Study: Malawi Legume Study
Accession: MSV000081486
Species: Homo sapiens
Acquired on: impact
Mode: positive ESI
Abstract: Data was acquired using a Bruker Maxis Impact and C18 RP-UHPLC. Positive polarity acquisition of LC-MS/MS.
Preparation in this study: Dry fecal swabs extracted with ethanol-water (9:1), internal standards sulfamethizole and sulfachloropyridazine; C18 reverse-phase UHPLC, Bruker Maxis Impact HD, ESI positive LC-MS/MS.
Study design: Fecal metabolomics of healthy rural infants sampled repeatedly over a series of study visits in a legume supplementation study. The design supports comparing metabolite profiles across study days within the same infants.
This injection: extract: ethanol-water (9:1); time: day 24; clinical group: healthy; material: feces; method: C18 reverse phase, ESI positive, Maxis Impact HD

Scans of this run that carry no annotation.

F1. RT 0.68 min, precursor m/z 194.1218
    194.119 999
    180.074 69
    178.067 77
    176.968 44
    166.111 121
    163.046 93
    162.031 126
    154.027 71
    148.072 63
    147.031 82
    136.049 58
    135.047 66
    131.048 71
    126.963 99
    123.972 55
    115.962 58
    101.060 52
    101.043 69
    89.062 77

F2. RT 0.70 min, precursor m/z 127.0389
    127.039 999
    120.983 226
    105.027 91
    103.953 64
    102.969 62
    100.073 86
    85.962 64
    84.959 278
    84.044 57
    82.063 57

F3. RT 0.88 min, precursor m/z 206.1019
    201.095 32
    189.071 86
    188.070 999
    186.039 32
    173.099 34
    173.013 32
    170.057 37
    159.093 103
    155.801 38
    147.063 48
    146.059 445
    145.072 48
    144.082 175
    143.072 114
    142.066 32
    133.084 29
    132.080 77
    130.063 36
    118.067 154
    117.073 32
    86.095 54
    84.960 77

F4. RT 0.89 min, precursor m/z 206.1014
    197.072 14
    189.077 108
    188.070 999
    187.945 17
    170.059 71
    160.093 20
    159.091 90
    147.062 28
    147.023 14
    146.060 427
    144.083 74
    144.046 21
    143.073 29
    142.067 26
    132.080 94
    132.059 18
    130.068 28
    119.068 45
    118.064 119
    117.062 34
    117.031 15
    91.056 14

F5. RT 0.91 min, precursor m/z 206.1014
    189.075 129
    188.855 12
    188.827 12
    188.071 999
    172.062 14
    171.066 12
    170.062 54
    159.093 83
    159.057 11
    152.002 12
    147.064 36
    146.060 399
    144.079 143
    143.072 42
    142.064 40
    142.003 14
    140.049 12
    132.081 45
    127.056 13
    118.065 171
    117.070 31
    115.050 18

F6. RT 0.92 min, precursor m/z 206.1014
    189.073 101
    188.071 999
    188.002 12
    170.061 41
    160.093 23
    159.090 86
    147.064 40
    146.060 415
    145.078 10
    144.081 99
    144.042 15
    143.073 32
    142.066 12
    132.080 62
    130.067 14
    119.068 16
    118.064 108
    117.055 19
    115.052 12

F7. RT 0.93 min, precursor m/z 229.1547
    229.157 850
    205.132 77
    204.968 109
    196.116 57
    195.009 46
    189.012 42
    187.014 54
    185.162 40
    183.124 61
    173.997 54
    145.927 42
    136.992 40
    128.949 38
    125.965 63
    119.949 59
    117.074 133
    116.068 999
    116.012 55
    111.945 38
    97.992 65
    86.096 900
    84.959 42

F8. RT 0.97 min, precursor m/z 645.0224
    645.016 999
    641.504 155
    623.042 170
    622.019 163
    615.262 155
    581.037 244
    553.679 192
    527.494 163
    498.814 252
    496.733 185
    486.836 163
    486.175 222
    461.068 266
    456.004 163
    452.707 178
    435.337 170
    397.865 244
    375.995 192
    252.923 215
    249.079 200
    166.085 148
    139.047 148

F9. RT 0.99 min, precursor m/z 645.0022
    644.993 600
    622.040 577
    609.776 622
    601.903 711
    552.091 799
    547.290 866
    530.950 644
    486.272 999
    478.094 555
    474.026 600
    472.841 555
    470.475 555
    462.941 755
    442.856 555
    426.985 533
    408.881 511
    399.090 622
    391.906 511
    389.908 600
    310.897 533
    234.912 666
    209.009 600

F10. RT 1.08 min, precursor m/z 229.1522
    221.032 24
    215.025 31
    205.960 24
    204.965 29
    203.022 29
    193.027 24
    188.005 33
    184.009 24
    182.994 27
    178.126 44
    164.988 40
    163.935 27
    147.030 21
    141.956 27
    137.040 39
    117.072 50
    116.069 999
    114.972 44
    113.977 25
    113.044 30
    86.097 163
    79.055 29

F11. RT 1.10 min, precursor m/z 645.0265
    645.027 999
    634.911 697
    624.207 534
    601.102 488
    575.919 488
    554.607 790
    551.800 743
    520.089 836
    493.760 604
    492.944 604
    472.997 488
    460.762 511
    417.131 813
    406.120 464
    380.976 651
    376.205 511
    375.979 557
    373.061 557
    366.047 534
    337.097 651
    234.909 488
    182.996 674

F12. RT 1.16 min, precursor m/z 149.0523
    132.002 740
    131.010 407
    130.086 481
    130.012 444
    126.937 352
    125.967 296
    122.015 389
    119.996 370
    107.047 426
    105.031 999
    88.012 407
    85.964 722
    84.961 611

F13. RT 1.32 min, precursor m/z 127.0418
    127.041 999
    120.979 73
    118.965 67
    111.992 89
    110.062 86
    102.971 659
    98.985 51
    85.960 86
    85.049 67
    85.031 86
    84.958 830
    82.054 95

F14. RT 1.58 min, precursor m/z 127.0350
    127.039 999
    122.026 75
    120.968 50
    102.970 132
    88.023 64
    84.959 753
    82.036 73
    79.019 55

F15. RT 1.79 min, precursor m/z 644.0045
    644.013 999
    641.021 124
    602.066 46
    572.136 43
    567.964 46
    558.452 44
    531.275 62
    518.965 48
    505.854 49
    495.497 52
    491.067 46
    481.127 68
    479.960 46
    400.445 57
    387.120 48
    340.965 48
    333.118 49
    326.908 44
    216.977 40
    179.000 43
    156.086 40
    128.073 60

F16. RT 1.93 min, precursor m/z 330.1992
    330.195 863
    326.991 190
    321.680 184
    319.157 320
    286.920 177
    285.901 211
    274.165 245
    240.240 177
    239.234 326
    230.161 238
    219.095 184
    211.142 496
    206.932 177
    200.863 245
    183.151 476
    156.080 380
    149.063 530
    120.080 367
    116.068 197
    111.045 211
    110.071 190
    86.094 999

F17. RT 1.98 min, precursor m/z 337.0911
    331.190 452
    320.966 471
    319.202 452
    314.921 396
    304.963 528
    295.995 566
    295.205 509
    289.069 603
    280.944 452
    276.978 377
    267.132 415
    254.025 434
    229.068 377
    227.089 320
    186.121 415
    185.045 415
    178.042 509
    158.120 396
    130.063 471
    107.086 434
    100.075 415
    86.094 999

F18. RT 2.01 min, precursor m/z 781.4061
    781.412 999
    707.679 84
    668.601 84
    644.005 86
    592.918 95
    559.970 84
    551.555 78
    476.007 86
    418.994 84
    376.757 135
    368.200 81
    367.197 113
    358.102 78
    355.164 97
    335.169 86
    327.899 100
    301.040 89
    201.124 124
    199.111 89
    188.109 151
    187.108 605
    141.101 113

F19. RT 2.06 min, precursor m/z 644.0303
    641.300 591
    640.988 931
    629.312 591
    625.202 999
    602.039 636
    589.229 749
    562.570 749
    542.626 591
    507.662 613
    501.751 931
    495.153 591
    469.061 659
    410.022 795
    375.241 545
    366.162 636
    364.306 613
    354.351 681
    340.021 636
    335.374 727
    274.101 659
    240.055 636
    156.005 522

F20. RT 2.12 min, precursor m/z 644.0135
    644.009 999
    572.115 64
    548.638 82
    521.000 66
    515.738 64
    509.329 77
    487.527 74
    483.122 69
    438.400 87
    429.003 82
    413.081 66
    393.971 90
    278.954 64
    258.944 69
    227.099 66
    207.120 101
    199.006 80
    162.134 69
    159.095 77
    156.075 98
    141.103 64
    96.043 64

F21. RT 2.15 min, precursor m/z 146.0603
    146.058 999
    140.142 43
    135.006 53
    132.966 46
    132.026 41
    129.052 48
    128.047 166
    125.014 53
    124.017 53
    122.022 164
    121.005 79
    117.999 53
    116.996 53
    104.045 135
    97.031 39

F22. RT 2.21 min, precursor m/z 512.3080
    512.310 999
    504.223 89
    416.139 92
    407.059 95
    365.155 169
    363.019 89
    297.197 157
    296.199 424
    277.160 95
    276.026 98
    236.891 86
    219.129 77
    218.124 107
    217.116 300
    198.133 101
    197.129 290
    171.113 86
    169.133 279
    169.095 133
    156.010 101
    144.992 104
    86.099 89

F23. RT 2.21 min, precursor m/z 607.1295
    538.911 77
    536.989 79
    492.107 74
    477.669 84
    475.086 72
    468.771 72
    458.675 74
    432.991 81
    422.184 79
    414.020 89
    403.948 74
    363.008 117
    338.109 165
    338.060 81
    337.105 999
    337.064 125
    279.088 79
    271.033 187
    270.867 93
    204.086 146
    140.068 160
    138.059 93

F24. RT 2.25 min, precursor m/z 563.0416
    560.247 81
    543.679 92
    538.914 103
    528.308 89
    525.923 87
    505.428 84
    485.218 87
    481.974 95
    477.973 89
    458.702 95
    435.225 114
    431.435 89
    354.175 89
    295.023 84
    294.013 203
    293.077 111
    293.012 999
    271.028 198
    235.984 111
    226.070 81
    172.079 87
    126.057 92

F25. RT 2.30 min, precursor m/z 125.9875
    120.980 65
    119.839 52
    102.970 167
    102.934 79
    97.028 105
    84.957 999

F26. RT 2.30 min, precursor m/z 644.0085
    644.011 999
    622.109 86
    589.233 64
    547.917 91
    535.882 70
    524.049 83
    517.587 110
    503.240 67
    498.027 198
    423.922 70
    380.676 94
    318.934 72
    310.880 67
    275.097 62
    274.095 99
    271.994 70
    241.119 78
    241.093 80
    224.072 80
    213.121 91
    195.105 75
    133.053 62

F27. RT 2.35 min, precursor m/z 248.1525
    248.153 999
    230.205 91
    229.203 527
    226.084 65
    225.091 546
    211.110 65
    207.083 57
    203.225 109
    202.099 61
    202.050 70
    191.026 59
    189.925 59
    187.988 54
    163.046 59
    156.116 133
    155.118 409
    147.037 104
    132.947 65
    120.054 174
    119.050 96
    86.093 96
    85.085 70

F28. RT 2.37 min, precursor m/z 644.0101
    644.014 999
    641.361 99
    605.202 86
    567.964 106
    551.635 112
    513.292 83
    501.125 115
    498.177 96
    491.683 99
    489.418 83
    473.572 93
    431.181 102
    413.165 138
    341.247 86
    340.081 86
    329.284 86
    259.093 138
    226.097 96
    215.140 90
    195.090 90
    173.056 93
    121.073 93

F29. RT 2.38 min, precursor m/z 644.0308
    641.520 673
    633.797 632
    597.087 693
    528.001 999
    525.105 612
    502.503 571
    472.222 673
    458.660 795
    455.088 632
    408.089 653
    390.105 591
    387.112 591
    379.220 836
    367.013 612
    342.150 734
    316.333 632
    274.117 632
    253.987 938
    252.099 673
    216.143 591
    171.111 673
    129.051 550

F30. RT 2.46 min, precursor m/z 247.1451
    247.148 999
    238.078 141
    237.091 427
    229.203 408
    221.131 160
    209.099 239
    197.102 183
    197.055 150
    195.035 150
    189.073 174
    178.053 150
    175.070 160
    172.152 164
    155.121 258
    147.012 164
    146.039 436
    135.047 164
    129.137 277
    119.048 342
    118.039 145
    113.067 145
    112.114 211

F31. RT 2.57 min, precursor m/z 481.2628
    481.266 999
    459.658 88
    433.133 112
    431.455 109
    419.224 82
    408.802 88
    401.199 129
    394.038 88
    393.150 112
    381.090 166
    376.040 85
    331.139 88
    319.677 82
    297.043 119
    261.009 109
    237.959 92
    231.098 122
    179.071 102
    136.079 136
    128.106 95
    126.044 85
    86.096 112

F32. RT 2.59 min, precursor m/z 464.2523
    464.257 999
    462.283 89
    441.179 81
    391.106 81
    377.161 104
    376.442 86
    367.033 86
    341.960 76
    340.698 102
    332.137 81
    311.052 94
    273.090 94
    266.106 78
    262.015 73
    255.018 76
    248.021 76
    231.049 107
    172.119 83
    161.030 97
    129.102 125
    119.001 73
    97.099 76

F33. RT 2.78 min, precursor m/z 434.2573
    424.232 150
    421.211 144
    396.237 349
    375.901 103
    367.310 127
    363.216 150
    344.987 154
    325.102 110
    321.174 140
    292.200 250
    292.078 113
    275.176 164
    274.188 113
    221.129 157
    211.141 212
    204.098 452
    183.151 140
    156.079 161
    149.107 110
    147.044 999
    130.052 116
    119.052 164

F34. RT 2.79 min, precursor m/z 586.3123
    586.312 999
    568.298 90
    534.287 108
    533.283 185
    532.279 414
    514.764 53
    494.412 59
    445.049 55
    441.257 81
    404.241 64
    386.247 78
    345.103 65
    294.220 75
    277.197 58
    264.169 64
    206.117 157
    182.123 52
    165.112 84
    164.106 265
    147.043 287
    136.916 61
    119.051 70

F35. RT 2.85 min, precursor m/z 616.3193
    540.010 666
    534.598 441
    476.002 500
    455.988 708
    415.974 466
    413.973 541
    393.970 866
    373.963 849
    353.957 508
    289.947 533
    287.947 782
    285.950 491
    267.939 824
    248.925 408
    247.930 999
    246.921 450
    245.936 833
    243.938 575
    210.919 408
    190.971 458
    177.061 466
    168.001 425

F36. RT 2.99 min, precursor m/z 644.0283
    625.030 749
    606.689 604
    582.022 583
    517.086 749
    514.055 583
    480.872 812
    478.888 916
    474.227 604
    472.665 583
    413.924 687
    391.995 562
    299.226 583
    296.235 583
    288.037 791
    255.127 583
    235.990 562
    225.086 583
    221.085 562
    191.082 999
    179.209 729
    177.060 687
    98.984 583

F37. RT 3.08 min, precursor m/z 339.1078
    337.106 999
    337.048 88
    334.947 116
    318.049 59
    315.004 57
    277.164 57
    275.100 72
    220.904 59
    213.119 75
    207.137 72
    188.909 54
    181.096 90
    168.025 85
    166.909 54
    157.105 72
    153.091 57
    143.132 124
    139.020 77
    132.108 93
    124.990 57
    111.113 59
    111.046 62

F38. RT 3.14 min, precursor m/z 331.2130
    331.210 999
    329.229 68
    323.085 58
    280.905 95
    262.933 58
    245.116 108
    245.080 74
    233.983 63
    233.068 68
    225.162 60
    213.956 60
    194.047 58
    192.111 79
    187.993 66
    179.009 66
    175.027 66
    170.078 55
    161.033 55
    155.085 66
    149.059 479
    129.104 60
    123.116 89

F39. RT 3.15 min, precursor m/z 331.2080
    331.209 999
    329.250 60
    329.156 109
    328.009 66
    318.181 97
    315.129 64
    309.062 62
    288.895 54
    287.162 45
    285.193 43
    275.225 51
    272.019 82
    271.087 54
    255.141 49
    244.091 86
    233.156 69
    149.060 118
    147.066 51
    117.069 62
    116.070 52
    105.030 58
    84.079 54

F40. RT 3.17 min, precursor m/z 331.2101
    331.209 999
    329.197 176
    329.139 51
    307.948 71
    306.935 79
    305.894 57
    304.158 77
    278.976 60
    267.944 108
    248.098 68
    241.085 57
    237.096 71
    235.030 77
    199.073 48
    195.023 79
    185.023 68
    178.125 65
    172.884 54
    162.988 71
    162.071 65
    149.047 114
    98.985 88

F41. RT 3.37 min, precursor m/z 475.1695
    475.171 536
    472.233 95
    437.865 53
    435.035 52
    428.678 55
    426.048 68
    422.721 53
    375.178 55
    355.119 53
    329.744 70
    300.145 78
    299.139 999
    284.112 102
    272.153 52
    271.146 241
    225.104 93
    212.094 53
    211.130 68
    202.084 53
    185.111 73
    118.003 50
    82.034 55

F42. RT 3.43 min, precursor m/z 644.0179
    644.013 999
    642.336 78
    641.273 98
    641.016 106
    629.522 86
    626.106 66
    622.721 64
    597.199 66
    563.917 60
    546.271 72
    528.555 80
    527.307 64
    521.060 64
    491.684 72
    467.572 60
    439.182 66
    426.064 68
    367.439 60
    245.027 64
    223.151 58
    186.077 72
    162.091 56

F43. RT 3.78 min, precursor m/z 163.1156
    163.114 458
    160.058 395
    157.969 624
    151.067 458
    149.071 603
    140.983 354
    140.038 645
    139.981 666
    139.075 708
    137.054 999
    131.030 395
    120.979 416
    119.064 603
    118.954 562
    116.967 937
    115.010 479
    105.053 687
    102.971 624
    98.988 479
    84.959 458

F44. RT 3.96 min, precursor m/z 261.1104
    261.111 999
    256.962 94
    249.020 61
    243.923 129
    237.094 87
    237.001 65
    231.188 65
    231.127 84
    231.024 61
    208.943 107
    192.995 58
    131.073 52
    127.038 87

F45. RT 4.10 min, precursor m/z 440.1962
    438.236 189
    420.476 142
    420.157 132
    401.997 125
    401.738 118
    399.784 95
    395.219 95
    363.734 145
    337.220 95
    325.112 128
    307.099 108
    293.079 142
    292.147 111
    265.161 165
    251.073 115
    248.859 115
    197.084 101
    178.053 138
    177.054 999
    145.029 344
    126.023 111
    117.034 95

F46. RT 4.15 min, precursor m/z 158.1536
    158.156 999
    153.953 105
    142.982 81
    141.096 102
    137.042 93
    135.972 78
    132.023 87
    130.107 69
    125.001 87
    105.038 108
    102.090 204
    74.926 84

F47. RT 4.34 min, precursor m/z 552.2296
    550.637 340
    548.225 110
    530.219 490
    529.221 999
    512.210 123
    511.202 526
    510.452 120
    494.195 293
    493.185 266
    479.042 117
    435.081 113
    431.243 213
    414.236 290
    413.238 613
    395.227 170
    341.094 133
    331.159 120
    321.022 133
    287.138 123
    266.039 123
    177.061 156
    137.094 123

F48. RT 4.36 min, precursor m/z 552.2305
    550.626 140
    531.245 64
    531.203 84
    530.215 300
    529.216 999
    529.149 71
    512.210 122
    511.206 349
    509.081 69
    507.192 65
    493.194 476
    450.253 87
    449.250 111
    432.246 134
    431.286 65
    431.249 176
    414.241 93
    413.237 278
    395.227 183
    331.160 85
    267.090 85
    190.115 69

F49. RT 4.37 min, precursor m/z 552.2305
    550.644 93
    531.210 77
    530.214 153
    529.215 999
    526.967 76
    513.204 136
    512.214 104
    511.208 542
    493.196 414
    449.262 121
    432.245 153
    431.245 204
    413.238 272
    395.225 257
    361.084 72
    349.066 89
    331.189 77
    269.113 96
    235.057 108
    216.076 68
    163.145 66
    135.118 96

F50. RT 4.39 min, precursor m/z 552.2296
    550.619 139
    538.357 66
    531.252 95
    530.220 321
    529.214 999
    512.210 203
    511.203 426
    509.990 85
    502.994 77
    494.200 168
    493.194 316
    479.900 75
    444.059 85
    431.244 240
    414.240 101
    413.237 583
    401.110 91
    395.228 166
    307.954 68
    307.050 83
    299.140 70
    249.078 72

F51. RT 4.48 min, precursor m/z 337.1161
    320.106 278
    306.154 228
    297.154 999
    289.156 228
    262.106 196
    253.108 152
    233.121 253
    227.097 139
    226.099 215
    224.123 164
    217.021 152
    211.143 126
    209.959 139
    208.061 158
    198.099 215
    169.042 253
    161.075 297
    143.992 164
    131.029 133
    119.085 133
    85.030 209
    80.946 158

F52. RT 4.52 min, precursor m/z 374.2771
    374.277 96
    356.266 314
    355.264 999
    338.253 28
    337.252 49
    261.187 29
    254.204 57
    247.170 26
    245.154 42
    240.183 34
    239.180 115
    227.179 45
    213.167 63
    199.148 47
    197.132 30
    185.133 32
    171.117 46
    159.119 26
    157.102 25
    147.115 40
    145.104 56
    133.102 33

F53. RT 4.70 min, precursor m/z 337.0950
    333.947 474
    331.154 449
    322.987 524
    302.939 974
    297.202 749
    272.920 425
    255.021 549
    248.995 999
    243.249 649
    243.116 599
    241.931 500
    234.218 549
    233.057 774
    216.039 874
    173.064 449
    147.021 699
    142.013 400
    134.066 849
    131.021 474
    115.085 524
    86.098 724
    76.892 999

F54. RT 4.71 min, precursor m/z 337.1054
    337.105 999
    321.056 19
    316.124 24
    308.013 48
    301.208 15
    296.034 25
    287.183 20
    286.932 21
    279.105 18
    264.891 23
    262.948 22
    260.133 17
    255.098 19
    223.154 30
    170.956 15
    161.141 21
    148.962 21
    139.076 21
    123.010 21
    107.088 17
    90.996 24
    84.055 32

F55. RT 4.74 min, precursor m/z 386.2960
    384.273 999
    376.653 610
    369.443 592
    366.347 647
    360.823 888
    359.381 610
    348.404 703
    334.085 592
    333.003 833
    325.921 536
    324.713 869
    279.953 740
    263.972 574
    260.900 666
    207.173 555
    183.175 795
    178.169 555
    172.948 666
    170.967 740
    137.093 574
    109.106 740
    85.028 666

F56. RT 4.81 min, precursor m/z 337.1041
    337.108 999
    335.225 104
    335.206 81
    334.032 52
    317.145 30
    313.197 30
    303.315 40
    299.900 55
    297.111 36
    294.181 33
    291.104 34
    273.038 28
    271.217 48
    271.183 28
    266.920 39
    258.149 46
    247.223 34
    217.080 37
    195.015 34
    186.947 43
    162.081 48
    84.960 48

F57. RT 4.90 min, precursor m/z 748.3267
    748.326 150
    746.197 81
    745.296 101
    681.041 87
    627.581 113
    585.258 87
    580.058 84
    546.928 156
    532.305 90
    527.781 78
    508.388 84
    462.186 199
    461.191 505
    361.087 124
    301.152 92
    299.140 999
    299.101 87
    288.122 84
    280.212 104
    242.175 98
    241.136 133
    137.117 78

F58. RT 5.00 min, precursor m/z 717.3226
    661.724 91
    639.115 94
    624.263 124
    591.770 100
    535.865 103
    493.002 91
    491.008 88
    468.839 94
    449.011 82
    432.187 139
    431.181 153
    355.038 91
    300.140 171
    299.138 999
    292.857 85
    291.895 103
    276.912 85
    212.135 88
    170.975 121
    168.060 80
    142.005 82
    101.056 85

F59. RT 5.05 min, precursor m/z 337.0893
    335.298 458
    335.151 437
    332.916 396
    329.124 749
    325.027 458
    315.227 479
    315.190 354
    313.197 375
    304.047 604
    287.310 416
    270.699 999
    269.100 770
    247.149 500
    244.910 500
    233.050 396
    201.043 396
    194.976 375
    194.856 500
    159.006 729
    130.047 500

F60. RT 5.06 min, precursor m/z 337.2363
    337.236 999
    335.194 60
    332.214 26
    331.215 76
    324.147 60
    322.093 29
    316.099 29
    314.996 29
    305.112 33
    293.026 37
    280.235 37
    279.046 48
    265.133 23
    256.105 37
    255.124 24
    253.930 39
    237.104 24
    227.842 32
    179.978 38
    161.106 35
    145.104 35
    89.054 39

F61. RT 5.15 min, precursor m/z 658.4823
    656.321 99
    641.002 99
    629.980 152
    566.561 118
    555.849 118
    501.025 102
    493.256 182
    488.988 102
    483.362 170
    451.157 121
    412.244 111
    399.062 136
    351.925 105
    349.264 179
    329.024 99
    299.129 114
    292.217 145
    291.212 380
    233.175 383
    175.134 999
    146.054 111
    117.090 819

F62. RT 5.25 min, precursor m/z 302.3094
    302.306 999
    289.063 80
    288.086 107
    284.302 154
    282.312 104
    275.114 77
    274.980 63
    245.111 57
    243.113 57
    231.055 94
    229.901 80
    208.968 84
    205.974 100
    200.942 80
    189.010 140
    163.029 80
    158.930 63
    157.898 53
    113.057 100
    84.944 84
    79.053 100

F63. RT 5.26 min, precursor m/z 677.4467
    677.445 999
    675.395 76
    675.202 76
    656.075 88
    649.183 116
    639.695 110
    632.349 88
    624.648 88
    622.846 91
    601.182 91
    580.547 91
    558.935 91
    557.497 97
    539.989 79
    433.068 76
    390.781 94
    385.284 107
    301.046 85
    298.089 82
    282.278 79
    245.232 91
    232.977 116
